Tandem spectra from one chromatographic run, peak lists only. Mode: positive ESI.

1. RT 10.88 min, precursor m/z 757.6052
# dominant (over 30%)
371.2556 389.2632 757.6104
# intermediate (5 to 30%)
200.9509 216.9254 226.9509 369.2469 371.1597 372.2602 387.2475 390.2620 619.5008 688.6260 689.6251 739.5402 739.5957 740.6008 754.5909 755.5891
# minor (up to 5%)
158.9625 184.0584 352.8933 362.9185 369.3550 372.1866 373.2632 385.2422 386.2565 388.2517 389.1471 391.2621 688.5331 690.5903 741.5785 741.6108 755.5126

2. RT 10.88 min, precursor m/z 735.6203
# dominant (over 30%)
226.9506 369.3454 370.3473
# intermediate (5 to 30%)
95.0874 109.1028 111.1203 121.1069 133.1055 135.0048 135.1094 137.1370 147.1178 149.1355 151.1399 158.9632 161.1317 189.1608 200.9493 203.1782 217.1972 221.2227 229.1958 230.1929 233.2216 243.2122 244.2015 247.2495 257.2280 259.2394 287.2813 345.1657 349.2652 350.2511 362.9226 365.2499 367.2918

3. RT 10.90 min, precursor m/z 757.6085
# dominant (over 30%)
371.2514 389.2599 757.6027
# intermediate (5 to 30%)
216.9265 226.9500 372.2470 387.2460 390.2618 688.6155 689.6207 739.5903 740.5942 755.5952
# minor (up to 5%)
146.9914 147.1208 158.9665 283.0966 301.2102 318.1589 359.2159 369.3477 371.1645 385.2195 386.2223 386.2642 388.2487 391.2703 430.9060 619.5055 620.5200 686.6008 690.6168 741.5836 754.5859 755.4791 755.5288

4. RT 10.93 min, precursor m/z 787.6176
# dominant (over 30%)
417.2588 419.2722 785.6027 787.6178
# intermediate (5 to 30%)
226.9527 265.1743 418.2646 420.2781 633.5217
# minor (up to 5%)
177.0896 184.0720 223.1267 237.1445 243.9277 266.1769 267.1907 277.1764 290.1501 291.1545 318.1754 319.1815 341.2068 357.2010 359.2128 360.2331 387.2391 401.2424 421.2820 591.4732 634.4916 634.5289 635.5207 686.5201 687.4958 687.5518 785.4979

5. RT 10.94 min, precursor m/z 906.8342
# dominant (over 30%)
226.9527 362.9217 430.9070
# intermediate (5 to 30%)
128.0729 158.9637 227.9580 229.1898 294.9398 369.3494 430.8544 498.8842 566.8871 761.5769 773.5554 773.6081
# minor (up to 5%)
95.0757 161.1386 162.1424 165.0511 226.8890 228.9675 363.8357 370.3582 431.9217 432.9177 438.2698 461.1674 498.8466 541.3312 634.8595 717.6162 761.5189 769.5466 774.5753

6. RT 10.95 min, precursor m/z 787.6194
# dominant (over 30%)
419.2754 787.6202
# intermediate (5 to 30%)
265.1776 417.2621 418.2647 420.2771 633.5222 634.5284 785.6046
# minor (up to 5%)
177.0892 223.1276 226.9514 237.1460 266.1833 291.1561 318.1839 319.1877 341.2022 359.2253 401.2643 420.2037 421.2811 635.5279 686.5001 687.5143 785.4506

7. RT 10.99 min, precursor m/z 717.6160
# dominant (over 30%)
226.9555 369.3494 370.3528
# intermediate (5 to 30%)
95.0886 109.0956 119.0867 121.1048 123.1197 135.1095 136.1198 147.1180 148.1196 149.1364 161.1343 162.1388 165.1570 173.1315 175.1298 175.1519 189.1646 203.1798 215.1808 226.9320 229.1976 233.2236 235.2364 243.2035 243.9455 257.2324 259.2261 349.2466 351.2053 351.2299 367.3358 369.3162 371.3536

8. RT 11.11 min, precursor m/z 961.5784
# dominant (over 30%)
158.9636 226.9510
# intermediate (5 to 30%)
200.9503 226.9157 352.8987 362.9319 369.3334 370.3672 420.8851 466.2488 472.9058 589.3154 757.6086 758.6285
# minor (up to 5%)
294.9535 371.2633 396.8778 524.9901 686.4872

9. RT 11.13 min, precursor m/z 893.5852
# dominant (over 30%)
226.9547 757.6102 758.6031 891.6899
# intermediate (5 to 30%)
146.9916 158.9554 177.0647 228.1318 265.1454 270.9775 336.9249 362.9300 369.3424 371.2556 372.2553 389.2093 389.2582 407.2482 427.2542 430.8806 523.3582 524.3688 739.5977 740.5796 740.6132 757.3946 757.4685 758.4775 759.6213 827.6919 889.6335 889.6772 889.7478 890.6450 891.5427 893.5967

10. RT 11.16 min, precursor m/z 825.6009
# dominant (over 30%)
369.3558 371.2510 757.6141 758.6124
# intermediate (5 to 30%)
158.9659 175.1457 200.9555 216.9185 226.9512 352.8854 370.3383 370.3674 371.2028 372.2618 389.2625 461.3451 689.6031 739.5251 739.6047 740.5971 757.3857 758.4387 759.6146 822.6591 823.5878
# minor (up to 5%)
123.1143 144.9944 207.2147 294.9409 306.9647 458.2531 458.3222 461.3089 463.3035 479.1238 683.5855

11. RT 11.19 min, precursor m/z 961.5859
# dominant (over 30%)
158.9658 226.9525
# intermediate (5 to 30%)
211.1829 226.8829 371.2519 387.2492 757.4413 757.5723 757.6133 758.5936
# minor (up to 5%)
158.9204 159.9543 216.9227 236.1407 265.9026 362.9257 420.8798 499.8974 739.5685 759.6241 894.7072

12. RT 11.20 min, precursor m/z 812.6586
# dominant (over 30%)
369.2378 384.2498 444.3084 447.3082 812.6513
# intermediate (5 to 30%)
158.9689 200.9532 226.9516 265.1663 270.9822 317.1735 336.9217 369.1738 369.3300 369.3540 370.2392 370.3532 385.2460 386.2279 387.1963 387.2493 429.2980 442.1773 443.2850 445.3087 446.3085 448.3111 472.9176 685.4083 685.5049 686.5200 687.4897 752.6052 753.6055 754.5783 755.5670

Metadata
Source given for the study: animalia
MS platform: maXis
Preparation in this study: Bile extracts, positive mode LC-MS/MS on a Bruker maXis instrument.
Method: positive mode LC-MS/MS, maXis
Material: bile
Data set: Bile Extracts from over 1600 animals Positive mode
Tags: Bile Acids, Animals, Bile Salts
